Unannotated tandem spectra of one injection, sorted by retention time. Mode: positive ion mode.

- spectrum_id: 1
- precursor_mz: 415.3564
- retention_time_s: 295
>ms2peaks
415.3521|100
88.1136|16
151.0749|13
177.0937|13
89.1210|10
398.2446|10
191.1104|9
190.9075|9
102.1283|5
205.1219|5
//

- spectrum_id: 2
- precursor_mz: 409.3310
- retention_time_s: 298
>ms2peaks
392.2863|100
149.0221|48
150.0274|39
167.0479|14
349.0665|12
168.0403|9
321.2500|8
85.0991|6
348.9847|4
//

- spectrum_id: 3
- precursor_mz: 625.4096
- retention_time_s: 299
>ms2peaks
625.4089|100
105.0674|20
88.1082|2
//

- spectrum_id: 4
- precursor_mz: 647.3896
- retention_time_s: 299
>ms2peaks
647.3879|100
256.9585|2
257.1056|2
//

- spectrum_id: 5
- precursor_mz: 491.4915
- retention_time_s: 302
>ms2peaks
491.4934|100
100.1130|90
101.1122|45
418.4004|8
83.0872|7
392.2846|4
431.2552|4
//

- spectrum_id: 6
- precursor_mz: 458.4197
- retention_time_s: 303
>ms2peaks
458.4185|100
325.3077|11
441.4002|10
156.1344|9
398.2944|5
423.3772|4
181.0866|3
88.1133|2
174.1433|2
174.1545|2
171.1039|1
423.3954|1
59.0510|1
//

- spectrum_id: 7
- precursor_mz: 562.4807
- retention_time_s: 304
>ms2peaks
482.4080|100
399.3514|91
306.1623|80
502.3365|77
88.1123|64
562.4768|54
294.2727|39
100.1185|38
100.1102|34
//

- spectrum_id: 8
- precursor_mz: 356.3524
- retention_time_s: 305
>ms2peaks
356.3517|100
227.1286|47
283.1777|29
283.2619|29
311.1721|16
121.0664|9
165.0896|7
73.0300|6
100.1135|6
339.2300|5
88.1116|4
133.0882|4
89.0611|4
177.1174|4
//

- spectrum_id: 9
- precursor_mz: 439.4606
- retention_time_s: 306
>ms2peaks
439.4608|100
338.1898|28
59.0627|25
272.9390|25
239.1493|17
135.1252|13
279.1674|13
149.0219|12
88.1083|11
88.1141|10
95.0846|7
240.1544|6
214.9533|6
//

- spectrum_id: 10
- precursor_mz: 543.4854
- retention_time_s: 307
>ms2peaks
543.4904|100
508.3350|10
470.3939|9
526.3796|6
483.3852|5
235.0289|2
226.0203|2
196.9704|2
//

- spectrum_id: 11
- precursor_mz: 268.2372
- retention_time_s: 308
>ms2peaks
223.1140|100
143.1469|52
73.0309|43
195.1273|38
167.0826|35
195.1158|33
251.1925|32
209.1265|29
185.1700|28
268.2408|22
117.0899|22
209.1704|20
73.0382|17
133.0860|16
//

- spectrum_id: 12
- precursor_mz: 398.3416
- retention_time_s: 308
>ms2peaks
398.3360|100
294.2857|32
117.0723|11
88.1148|11
381.3311|10
265.2554|8
115.0599|2
//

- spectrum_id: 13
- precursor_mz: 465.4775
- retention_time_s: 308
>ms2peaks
405.3102|100
366.3844|42
284.2840|37
74.0975|33
378.2121|11
88.1102|10
149.0271|7
//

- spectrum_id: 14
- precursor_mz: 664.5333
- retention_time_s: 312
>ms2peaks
227.2020|100
647.5297|75
563.4078|10
283.2584|7
//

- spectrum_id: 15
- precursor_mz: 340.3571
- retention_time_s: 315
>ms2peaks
340.3553|100
211.0955|40
73.0294|11
57.0727|6
295.1751|5
133.0810|4
235.1238|4
220.0402|4
102.1280|4
88.1107|3
142.0775|2
103.0380|2
//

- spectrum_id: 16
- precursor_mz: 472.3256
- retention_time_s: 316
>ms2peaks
472.3245|100
315.1801|23
427.2896|11
427.3102|6
133.0859|4
121.0625|4
209.1225|3
73.0304|2
//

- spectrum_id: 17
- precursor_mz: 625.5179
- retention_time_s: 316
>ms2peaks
339.2912|100
531.4919|98
565.3141|76
415.2911|65
235.1693|37
105.0724|33
149.1305|29
133.1055|18
//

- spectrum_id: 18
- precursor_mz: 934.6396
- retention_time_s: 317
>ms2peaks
934.6384|100
527.2966|26
749.4349|14
471.2340|14
693.3567|13
749.4114|13
805.4831|10
731.4108|8
415.1847|6
563.2339|6
637.3156|6
805.5055|5
637.2949|5
675.3347|5
//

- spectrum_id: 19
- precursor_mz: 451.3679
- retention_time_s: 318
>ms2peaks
451.3745|100
352.3546|20
391.1660|13
352.3411|12
59.0625|2
//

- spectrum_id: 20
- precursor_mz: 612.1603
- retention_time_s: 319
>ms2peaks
612.1666|100
281.0530|82
355.0699|78
297.0797|55
223.0589|31
595.1537|21
299.0605|18
265.0201|18
207.0334|17
267.0008|11
371.1060|10
386.9470|8
207.0206|6
//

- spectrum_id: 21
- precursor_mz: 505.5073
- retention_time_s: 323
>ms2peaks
505.5066|100
59.0621|27
470.3737|16
432.3834|11
488.4920|7
432.3615|7
445.3773|7
123.1213|5
417.3790|4
432.3981|3
487.3791|3
84.0813|2
487.3090|2
117.0371|2
//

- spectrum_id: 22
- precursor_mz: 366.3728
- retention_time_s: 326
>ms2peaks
279.0946|100
366.3755|65
88.1133|51
201.0474|24
349.3440|19
282.1736|13
279.1151|9
139.0095|6
//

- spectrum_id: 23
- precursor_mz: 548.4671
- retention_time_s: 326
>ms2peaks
548.4707|100
102.1288|25
101.1176|14
273.1645|12
118.1221|3
429.3735|3
100.1106|3
88.1133|1
//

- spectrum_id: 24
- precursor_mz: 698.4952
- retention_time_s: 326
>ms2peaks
698.4885|100
638.1544|75
653.4320|38
521.1423|23
533.3785|15
638.1382|13
119.0835|11
119.0951|4
//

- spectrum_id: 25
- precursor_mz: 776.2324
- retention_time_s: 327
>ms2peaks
776.2311|100
355.0706|34
371.1005|29
281.0504|18
445.1187|14
429.0880|13
341.0140|11
297.0829|9
503.1030|9
741.1731|7
519.1351|6
266.9980|6
223.0654|5
741.2012|4
//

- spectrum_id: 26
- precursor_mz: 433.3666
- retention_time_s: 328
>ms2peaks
433.3603|100
433.3730|35
416.2711|27
57.0712|11
127.0781|3
//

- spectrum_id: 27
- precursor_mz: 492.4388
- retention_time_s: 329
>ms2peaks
102.1294|100
363.1717|41
475.2921|23
251.0484|10
429.3681|10
307.1067|8
419.2377|6
101.1065|5
//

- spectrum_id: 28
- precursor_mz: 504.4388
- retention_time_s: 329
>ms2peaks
504.4426|100
469.3646|22
431.3796|9
88.1116|3
279.9812|3
123.1190|3
431.3648|3
//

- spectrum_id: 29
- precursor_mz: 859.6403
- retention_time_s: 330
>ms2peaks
413.2642|100
469.3704|24
859.6526|18
469.3212|10
//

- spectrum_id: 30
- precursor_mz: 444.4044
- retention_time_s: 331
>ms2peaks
427.3080|100
427.3756|94
315.1794|55
185.1198|50
444.4055|47
209.1136|14
165.0904|14
399.2206|13
233.1853|12
315.2505|12
297.2433|10
139.1107|9
121.0644|9
89.0649|8
//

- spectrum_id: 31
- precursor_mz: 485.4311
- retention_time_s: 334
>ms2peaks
59.0619|100
172.9801|83
467.3446|68
363.0453|60
//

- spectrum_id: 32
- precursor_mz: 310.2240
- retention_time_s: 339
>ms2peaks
293.1715|100
88.1085|28
237.1203|28
88.1203|27
191.0911|20
181.0820|20
250.1826|17
184.0733|15
155.0908|14
84.0848|13
139.0915|13
293.1381|12
190.0195|10
59.0582|8
//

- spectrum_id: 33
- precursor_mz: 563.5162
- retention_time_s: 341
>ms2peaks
563.5080|100
490.4326|24
123.1243|5
173.0805|4
88.1108|2
//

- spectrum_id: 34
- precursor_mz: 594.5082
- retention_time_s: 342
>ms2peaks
469.3650|100
489.3980|14
451.3526|7
88.1124|6
//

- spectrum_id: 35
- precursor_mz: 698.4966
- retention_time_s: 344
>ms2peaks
698.4915|100
638.1516|37
653.4528|23
638.1763|19
547.3853|3
129.0506|2
//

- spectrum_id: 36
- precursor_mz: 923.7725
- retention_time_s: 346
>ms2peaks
533.5016|100
531.4930|14
532.5046|8
532.4832|5
//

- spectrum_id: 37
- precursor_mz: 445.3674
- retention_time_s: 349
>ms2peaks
445.3631|100
428.3040|13
289.2915|11
193.0810|9
427.3549|9
417.3777|8
385.3423|7
316.1826|6
139.0755|6
375.2845|5
217.1204|5
307.2939|4
193.1224|3
417.3696|3
//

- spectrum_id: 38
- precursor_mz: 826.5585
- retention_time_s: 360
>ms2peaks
739.4581|100
627.5346|54
826.5604|48
459.2239|15
641.5476|9
341.3131|5
455.1859|5
//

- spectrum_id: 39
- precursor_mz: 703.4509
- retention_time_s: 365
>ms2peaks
703.4564|100
184.0745|24
685.5635|1
124.9987|1
//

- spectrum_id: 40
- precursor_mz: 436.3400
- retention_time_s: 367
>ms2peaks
436.3339|100
391.2866|58
149.0237|42
391.2667|22
271.9872|5
//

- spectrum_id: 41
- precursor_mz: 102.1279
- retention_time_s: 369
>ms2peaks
102.1299|100
60.0475|22
60.0839|20
//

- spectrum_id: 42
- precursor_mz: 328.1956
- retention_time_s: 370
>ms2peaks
98.9865|100
328.1949|96
283.1611|78
252.0056|74
133.0847|71
175.9951|62
311.1738|55
283.1813|52
89.0689|44
89.0616|15
//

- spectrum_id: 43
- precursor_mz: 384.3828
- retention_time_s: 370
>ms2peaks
384.3851|100
227.1269|38
255.1274|27
311.2932|24
255.1165|20
165.0936|10
73.0310|6
272.1533|4
121.0629|3
100.1136|2
//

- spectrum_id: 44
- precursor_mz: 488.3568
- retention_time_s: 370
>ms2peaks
471.3308|100
89.0623|22
//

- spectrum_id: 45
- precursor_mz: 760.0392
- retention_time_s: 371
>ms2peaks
184.0739|100
579.5283|20
185.0778|16
715.4515|5
//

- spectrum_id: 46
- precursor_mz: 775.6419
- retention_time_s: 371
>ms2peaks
717.5889|100
184.0736|21
775.6468|15
//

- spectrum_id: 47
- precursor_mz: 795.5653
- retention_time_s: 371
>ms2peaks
795.5563|100
262.0514|61
778.5589|20
579.5292|13
793.0261|8
//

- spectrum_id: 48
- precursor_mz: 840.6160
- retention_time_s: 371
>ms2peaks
782.5683|100
840.6137|24
184.0743|17
655.5545|13
//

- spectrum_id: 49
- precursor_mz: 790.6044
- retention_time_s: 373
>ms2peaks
605.5465|100
732.5482|38
184.0723|15
//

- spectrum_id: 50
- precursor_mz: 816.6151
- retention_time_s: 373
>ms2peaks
758.5633|100
184.0725|15
816.6208|14
631.5585|11
458.2278|5
697.4657|4
//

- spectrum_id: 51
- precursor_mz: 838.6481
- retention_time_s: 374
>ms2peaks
838.6461|100
653.5469|67
88.1134|8
579.5268|7
//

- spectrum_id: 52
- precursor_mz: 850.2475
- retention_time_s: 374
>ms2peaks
579.5266|100
790.4712|71
790.5072|61
850.2489|36
789.4859|17
100.1134|16
790.4888|13
789.4962|13
790.5583|12
789.5229|12
355.0739|11
371.1223|8
734.4624|8
717.5848|8
//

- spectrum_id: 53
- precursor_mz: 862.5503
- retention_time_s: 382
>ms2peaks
862.5498|100
780.5482|73
802.4905|32
715.4501|24
532.2354|13
597.4843|11
721.4754|10
445.2035|6
761.5755|3
//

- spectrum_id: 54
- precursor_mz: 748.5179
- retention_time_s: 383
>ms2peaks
748.5262|100
359.2608|20
390.2798|17
388.2614|9
361.2772|8
607.5034|6
690.5470|5
607.5239|4
184.0734|3
385.2723|3
482.2609|2
730.5297|2
364.2531|1
133.0993|1
//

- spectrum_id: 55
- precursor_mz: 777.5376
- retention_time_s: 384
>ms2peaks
777.5331|100
618.1794|31
617.1830|31
616.1772|27
717.4865|20
478.3187|17
575.5106|16
502.3344|15
547.5128|15
604.5366|11
649.4307|10
718.4711|10
739.5662|9
592.5311|8
//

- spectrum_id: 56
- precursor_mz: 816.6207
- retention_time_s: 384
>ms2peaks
758.5676|100
184.0734|13
631.5635|10
//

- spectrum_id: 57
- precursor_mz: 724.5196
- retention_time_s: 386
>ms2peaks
724.5247|100
335.2620|18
337.2708|14
583.5018|11
361.2720|10
388.2630|8
665.5318|6
390.2841|5
364.2715|3
390.2670|2
484.2912|2
458.2502|1
363.3064|1
583.5496|1
//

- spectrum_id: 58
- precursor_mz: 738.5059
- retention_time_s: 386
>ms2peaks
738.5142|100
547.5233|30
679.4584|6
597.4727|4
164.0096|4
695.4651|3
679.4896|3
348.3287|2
679.5209|2
439.2024|1
//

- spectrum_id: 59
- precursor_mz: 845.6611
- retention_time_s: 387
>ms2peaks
758.5680|100
787.6066|16
184.0718|13
//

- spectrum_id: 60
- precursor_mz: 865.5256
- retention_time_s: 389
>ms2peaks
865.5269|100
780.5498|55
721.4778|10
597.4887|8
805.4911|8
807.5978|5
575.5117|2
//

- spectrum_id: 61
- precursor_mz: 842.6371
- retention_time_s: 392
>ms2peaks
784.5820|100
842.6320|30
184.0725|11
657.5670|5
//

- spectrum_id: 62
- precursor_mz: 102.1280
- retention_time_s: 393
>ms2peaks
102.1297|100
60.0845|22
60.0463|21
58.0703|1
74.0975|1
57.0707|1
//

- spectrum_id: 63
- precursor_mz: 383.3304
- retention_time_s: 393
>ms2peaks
383.3314|100
322.9863|12
301.2059|8
271.1612|5
88.1126|4
81.0729|3
//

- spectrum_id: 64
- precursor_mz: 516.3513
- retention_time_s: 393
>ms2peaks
516.3497|100
321.2425|17
277.2201|8
359.2152|4
//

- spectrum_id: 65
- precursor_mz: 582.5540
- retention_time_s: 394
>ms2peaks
565.4693|100
283.2664|71
547.4311|59
463.3849|36
312.2499|30
283.2248|14
//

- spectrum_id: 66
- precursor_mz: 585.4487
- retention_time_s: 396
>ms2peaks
585.4431|100
583.5891|1
//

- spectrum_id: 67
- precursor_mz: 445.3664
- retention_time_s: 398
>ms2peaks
445.3645|100
428.3066|22
399.3627|9
403.3587|6
389.3065|6
307.2977|5
417.3531|3
417.3790|3
185.1128|3
385.3344|3
385.3538|3
179.1085|2
427.3645|1
316.1870|1
//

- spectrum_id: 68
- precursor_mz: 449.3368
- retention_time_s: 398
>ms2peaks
449.3358|100
59.0630|27
350.3405|2
//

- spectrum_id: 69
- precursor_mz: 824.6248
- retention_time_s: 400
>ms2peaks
766.5691|100
764.4905|26
824.6187|15
184.0732|14
762.4748|9
763.4774|5
//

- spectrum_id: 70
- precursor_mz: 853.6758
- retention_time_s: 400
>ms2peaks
766.5750|100
184.0732|17
768.4863|16
768.5200|6
//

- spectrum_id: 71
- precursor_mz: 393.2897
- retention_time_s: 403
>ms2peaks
149.0242|100
150.0256|95
151.0278|60
167.0359|4
//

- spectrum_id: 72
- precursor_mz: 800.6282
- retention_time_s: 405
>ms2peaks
742.5715|100
800.6174|25
184.0712|17
740.4790|8
741.4733|4
//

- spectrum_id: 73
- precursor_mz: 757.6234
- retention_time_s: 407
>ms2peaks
757.6163|100
184.0736|26
698.4742|7
574.4963|4
714.4465|1
697.4520|1
552.5060|1
//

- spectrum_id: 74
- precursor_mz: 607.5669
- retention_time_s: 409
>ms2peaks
607.5690|100
551.3218|20
335.2597|18
572.4919|13
495.2585|9
57.0723|2
//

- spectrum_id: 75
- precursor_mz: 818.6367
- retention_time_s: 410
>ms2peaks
760.5828|100
184.0735|15
633.5779|8
//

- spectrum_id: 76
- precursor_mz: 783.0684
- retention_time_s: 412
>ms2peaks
723.4876|100
599.4990|86
577.5164|28
783.0726|14
146.9816|14
724.4976|12
600.5024|9
184.0734|9
578.5241|8
//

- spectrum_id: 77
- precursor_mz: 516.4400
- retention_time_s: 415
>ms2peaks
516.4380|100
165.0918|53
359.2053|31
471.3355|20
277.2169|13
233.1901|7
121.0661|6
133.0857|5
177.1098|5
429.3731|4
89.0608|4
264.2690|4
57.0751|3
73.0285|2
//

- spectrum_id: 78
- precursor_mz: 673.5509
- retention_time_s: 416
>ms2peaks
673.5445|100
59.0630|12
283.1169|5
468.3989|4
655.4972|4
283.1721|4
638.4562|4
656.4977|3
613.3281|3
574.3911|3
291.2361|3
283.1404|2
207.0972|2
413.2706|2
//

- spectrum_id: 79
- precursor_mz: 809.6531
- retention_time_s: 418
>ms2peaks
750.5099|100
626.5147|86
604.5385|18
625.5151|11
184.0731|11
749.5085|10
146.9813|8
807.0010|4
//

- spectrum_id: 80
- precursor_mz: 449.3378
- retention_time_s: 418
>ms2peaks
449.3426|100
59.0630|21
59.0721|7
//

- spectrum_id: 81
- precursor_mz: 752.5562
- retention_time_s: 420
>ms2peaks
752.5538|100
363.2890|31
390.2756|18
611.5361|12
389.3045|11
734.5797|4
364.2577|4
392.2869|2
337.2747|2
//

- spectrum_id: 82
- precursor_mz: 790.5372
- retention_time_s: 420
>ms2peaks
790.5436|100
605.5482|21
649.5146|8
747.4910|7
731.5018|5
164.0101|2
184.0727|1
186.0781|1
185.0791|1
649.4714|1
//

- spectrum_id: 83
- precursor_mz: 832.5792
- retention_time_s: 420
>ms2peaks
832.5770|100
773.5085|16
649.5145|13
627.5347|1
//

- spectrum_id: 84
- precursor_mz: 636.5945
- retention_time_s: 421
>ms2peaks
636.5865|100
283.2624|14
537.5440|10
309.2717|9
59.0626|1
//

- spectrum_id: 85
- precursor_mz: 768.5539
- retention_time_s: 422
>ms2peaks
768.5621|100
627.5311|56
184.0719|10
341.3024|4
//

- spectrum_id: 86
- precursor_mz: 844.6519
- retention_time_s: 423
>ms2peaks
786.6003|100
659.5842|14
184.0730|12
784.4883|9
659.6260|5
//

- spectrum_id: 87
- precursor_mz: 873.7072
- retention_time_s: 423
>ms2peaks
786.5978|100
184.0724|11
//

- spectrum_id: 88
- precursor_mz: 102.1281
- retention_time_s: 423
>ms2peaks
102.1302|100
60.0481|28
60.0842|22
58.0698|2
//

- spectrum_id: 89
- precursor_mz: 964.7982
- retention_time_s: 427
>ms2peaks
574.5156|100
964.7944|44
413.2676|18
//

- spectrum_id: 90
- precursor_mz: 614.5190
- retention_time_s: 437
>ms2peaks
614.5205|100
295.0347|37
100.1147|24
563.3452|15
489.0612|14
309.0386|11
281.0049|11
83.0848|3
//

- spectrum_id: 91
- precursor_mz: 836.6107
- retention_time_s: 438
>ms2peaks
836.6230|100
184.0766|16
355.0637|6
341.0220|6
699.2685|4
357.0665|3
//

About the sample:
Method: QTOF positive mode
Run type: pooled QC
Title: Metabolomics Workbench ST000777 - GNPS - Metabolic Adaptations to Chronic and Acute Exercise in Overweight Adults (ATX-Study) preliminary data
Accession: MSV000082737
